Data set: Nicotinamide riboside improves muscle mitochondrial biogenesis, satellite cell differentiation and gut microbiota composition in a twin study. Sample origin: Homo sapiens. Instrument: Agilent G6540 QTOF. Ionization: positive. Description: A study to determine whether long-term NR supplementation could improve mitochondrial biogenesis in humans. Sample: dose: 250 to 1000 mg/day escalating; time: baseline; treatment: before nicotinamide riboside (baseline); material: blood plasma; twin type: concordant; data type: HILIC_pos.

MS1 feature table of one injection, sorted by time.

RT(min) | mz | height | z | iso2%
3.14 | 352.317 | 4.2e2 | - | -
3.15 | 364.343 | 1.3e3 | - | -
3.15 | 336.311 | 1.1e3 | - | -
3.15 | 282.279 | 6.0e2 | - | -
3.15 | 386.124 | 4.4e2 | - | -
3.15 | 131.162 | 4.2e2 | - | -
3.16 | 469.394 | 1.1e3 | - | -
3.16 | 628.498 | 7.9e2 | - | -
3.16 | 168.123 | 6.2e2 | - | -
3.16 | 193.143 | 5.9e2 | - | -
3.16 | 239.146 | 5.7e2 | - | -
3.16 | 520.339 | 4.3e2 | - | -
3.16 | 250.178 | 4.1e2 | - | -
3.17 | 162.128 | 5.9e2 | - | -
3.17 | 440.387 | 4.6e2 | - | -
3.17 | 231.136 | 4.5e2 | - | -
3.17 | 172.099 | 4.4e2 | - | -
3.18 | 322.283 | 5.4e2 | - | -
3.18 | 285.297 | 5.3e2 | - | -
3.18 | 672.524 | 4.8e2 | - | -
3.18 | 497.341 | 4.3e2 | - | -
3.19 | 242.221 | 5.1e2 | - | -
3.19 | 644.493 | 4.9e2 | - | -
3.19 | 229.197 | 4.9e2 | - | -
3.19 | 172.097 | 4.2e2 | - | -
3.20 | 85.028 | 1.1e3 | - | -
3.20 | 925.541 | 5.4e2 | - | -
3.20 | 266.221 | 5.3e2 | - | -
3.20 | 111.091 | 5.3e2 | - | -
3.20 | 577.517 | 4.4e2 | - | -
3.21 | 144.102 | 1.1e3 | - | -
3.21 | 114.065 | 9.7e2 | - | -
3.21 | 885.548 | 8.7e2 | 1 | -
3.21 | 381.341 | 5.4e2 | - | -
3.21 | 213.197 | 4.8e2 | - | -
3.21 | 428.386 | 4.5e2 | - | -
3.21 | 207.129 | 4.2e2 | - | -
3.22 | 194.118 | 2.2e3 | - | -
3.22 | 145.050 | 9.7e2 | - | -
3.22 | 226.182 | 6.1e2 | - | -
3.22 | 272.235 | 5.3e2 | - | -
3.22 | 601.471 | 4.5e2 | - | -
3.23 | 658.511 | 9.4e2 | 1 | -
3.23 | 575.499 | 7.5e2 | 1 | -
3.23 | 153.137 | 4.0e2 | - | -
3.24 | 234.223 | 4.8e2 | - | -
3.24 | 688.523 | 4.5e2 | - | -
3.24 | 174.126 | 4.5e2 | - | -
3.25 | 190.911 | 8.9e2 | - | -
3.25 | 237.233 | 5.2e2 | - | -
3.25 | 254.162 | 5.0e2 | - | -
3.25 | 322.287 | 4.7e2 | - | -
3.25 | 498.399 | 4.1e2 | - | -
3.26 | 274.874 | 1.1e3 | - | -
3.26 | 701.410 | 9.1e2 | 1 | -
3.26 | 376.296 | 7.9e2 | - | -
3.26 | 526.758 | 7.3e2 | - | -
3.26 | 466.295 | 5.6e2 | - | -
3.26 | 281.089 | 5.4e2 | - | -
3.27 | 242.080 | 1.2e3 | - | -
3.27 | 422.304 | 8.6e2 | - | -
3.27 | 189.054 | 8.2e2 | - | -
3.27 | 265.131 | 6.0e2 | - | -
3.27 | 603.521 | 6.0e2 | - | -
3.27 | 946.566 | 5.5e2 | - | -
3.28 | 626.692 | 3.4e3 | - | -
3.28 | 544.729 | 3.4e3 | - | -
3.28 | 628.690 | 1.9e3 | - | -
3.28 | 142.088 | 7.0e2 | - | -
3.28 | 921.557 | 7.0e2 | 1 | 44
3.28 | 920.556 | 4.5e2 | - | -
3.29 | 794.613 | 2.9e3 | 1 | 76
3.29 | 1216.418 | 2.3e3 | - | -
3.29 | 1046.498 | 2.3e3 | 1 | 109
3.29 | 1384.342 | 1.8e3 | 1 | 70
3.29 | 1382.341 | 1.1e3 | - | -
3.29 | 1218.418 | 1.0e3 | - | -
3.29 | 1005.514 | 1.0e3 | 1 | 42
3.29 | 882.572 | 9.3e2 | - | -
3.29 | 1173.439 | 6.7e2 | 1 | -
3.29 | 266.224 | 5.6e2 | - | -
3.29 | 372.259 | 5.3e2 | - | -
3.29 | 1088.478 | 5.2e2 | - | -
3.30 | 710.653 | 3.1e3 | 1 | 67
3.30 | 962.537 | 2.6e3 | 1 | 105
3.30 | 1300.380 | 2.3e3 | - | -
3.30 | 503.335 | 1.7e3 | 1 | -
3.30 | 1468.303 | 1.7e3 | 1 | 60
3.30 | 1298.380 | 1.5e3 | 1 | -
3.30 | 1134.457 | 1.3e3 | - | -
3.30 | 1050.497 | 1.2e3 | - | -
3.30 | 1552.272 | 1.1e3 | 1 | 92
3.30 | 401.266 | 1.1e3 | - | -
3.30 | 1302.377 | 1.1e3 | - | -
3.30 | 1594.242 | 7.1e2 | - | -
3.30 | 546.730 | 6.6e2 | - | -
3.30 | 635.411 | 6.2e2 | - | -
3.30 | 1510.286 | 5.8e2 | - | -
3.30 | 1343.360 | 5.4e2 | - | -
3.31 | 878.577 | 3.0e3 | 1 | 91
3.31 | 415.282 | 2.8e3 | - | -
3.31 | 460.768 | 2.6e3 | - | -
3.31 | 1130.457 | 2.2e3 | 1 | 110
3.31 | 966.532 | 1.5e3 | - | -
3.31 | 1466.302 | 9.6e2 | 1 | -
3.31 | 357.240 | 8.3e2 | - | -
3.31 | 1259.405 | 7.1e2 | - | -
3.31 | 1425.332 | 5.7e2 | - | -
3.31 | 1556.268 | 4.9e2 | - | -
3.31 | 1593.247 | 4.3e2 | - | -
3.31 | 1092.481 | 4.0e2 | - | -
3.32 | 1214.414 | 1.8e3 | 1 | -
3.32 | 533.344 | 7.8e2 | - | -
3.32 | 1550.262 | 7.4e2 | - | -
3.32 | 1426.811 | 6.5e2 | 1 | -
3.32 | 561.373 | 6.4e2 | - | -
3.32 | 621.397 | 5.3e2 | - | -
3.32 | 474.323 | 4.1e2 | - | -
3.33 | 459.307 | 1.9e3 | 1 | -
3.33 | 445.291 | 1.2e3 | - | -
3.33 | 591.386 | 1.2e3 | - | -
3.33 | 489.318 | 1.1e3 | - | -
3.33 | 462.766 | 6.4e2 | - | -
3.33 | 294.844 | 6.3e2 | - | -
3.33 | 1595.235 | 5.7e2 | 1 | -
3.33 | 1509.275 | 5.1e2 | - | -
3.33 | 1004.522 | 4.8e2 | - | -
3.33 | 627.696 | 4.4e2 | - | -
3.34 | 547.360 | 1.4e3 | 1 | -
3.34 | 429.296 | 1.2e3 | - | -
3.34 | 376.807 | 1.0e3 | - | -
3.34 | 1090.476 | 1.0e3 | - | -
3.34 | 1217.419 | 8.9e2 | - | -
3.34 | 1258.396 | 8.6e2 | - | -
3.34 | 630.687 | 6.0e2 | - | -
3.34 | 1425.317 | 5.7e2 | - | -
3.34 | 1341.363 | 5.7e2 | 1 | -
3.34 | 53.620 | 5.0e2 | - | -
3.34 | 1555.267 | 4.7e2 | - | -
3.34 | 711.653 | 4.4e2 | - | -
3.34 | 605.400 | 4.2e2 | - | -
3.35 | 798.612 | 9.7e2 | - | -
3.35 | 517.351 | 7.7e2 | - | -
3.35 | 126.920 | 5.8e2 | - | -
3.35 | 1511.288 | 4.3e2 | 1 | -
3.37 | 374.807 | 2.7e3 | - | -
3.37 | 80.993 | 1.3e3 | - | -
3.37 | 473.323 | 1.0e3 | - | -
3.37 | 517.346 | 7.2e2 | 1 | -
3.37 | 702.412 | 4.5e2 | - | -
3.38 | 577.369 | 6.8e2 | 1 | -
3.38 | 402.267 | 4.4e2 | - | -
3.38 | 665.422 | 4.0e2 | - | -
3.39 | 156.042 | 1.7e3 | - | -
3.39 | 371.256 | 1.4e3 | - | -
3.39 | 532.700 | 1.0e3 | - | -
3.39 | 385.272 | 9.4e2 | - | -
3.39 | 416.285 | 6.3e2 | - | -
3.39 | 786.586 | 6.1e2 | - | -
3.39 | 233.080 | 5.6e2 | - | -
3.39 | 266.223 | 5.0e2 | - | -
3.40 | 194.118 | 1.3e3 | - | -
3.40 | 189.050 | 8.0e2 | - | -
3.40 | 227.154 | 4.6e2 | - | -
3.40 | 265.130 | 4.6e2 | - | -
3.41 | 125.107 | 1.3e3 | - | -
3.42 | 1006.077 | 2.2e3 | - | -
3.42 | 158.118 | 1.8e3 | 1 | -
3.42 | 1010.069 | 1.8e3 | - | -
3.42 | 817.711 | 1.7e3 | - | -
3.42 | 838.641 | 1.6e3 | - | -
3.42 | 1004.080 | 1.5e3 | - | -
3.42 | 840.638 | 1.5e3 | - | -
3.42 | 857.572 | 1.4e3 | - | -
3.42 | 861.567 | 1.4e3 | - | -
3.42 | 815.714 | 1.4e3 | - | -
3.42 | 987.143 | 1.3e3 | - | -
3.42 | 819.710 | 1.3e3 | - | -
3.42 | 1012.070 | 1.3e3 | - | -
3.42 | 842.635 | 1.1e3 | - | -
3.42 | 924.357 | 1.1e3 | - | -
3.42 | 922.357 | 1.0e3 | - | -
3.42 | 863.565 | 9.6e2 | - | -
3.42 | 943.289 | 8.7e2 | - | -
3.42 | 985.146 | 8.5e2 | - | -
3.42 | 821.706 | 8.0e2 | - | -
3.42 | 945.285 | 7.9e2 | - | -
3.42 | 855.574 | 7.6e2 | - | -
3.42 | 834.648 | 7.6e2 | - | -
3.42 | 333.299 | 4.8e2 | - | -
3.42 | 1199.472 | 4.6e2 | - | -
3.42 | 557.444 | 4.0e2 | - | -
3.43 | 336.690 | 3.2e3 | - | -
3.43 | 1008.072 | 2.3e3 | - | -
3.43 | 376.297 | 1.7e3 | - | -
3.43 | 484.555 | 1.4e3 | - | -
3.43 | 634.416 | 1.4e3 | - | -
3.43 | 560.485 | 1.3e3 | - | -
3.43 | 784.278 | 1.2e3 | - | -
3.43 | 632.418 | 1.1e3 | - | -
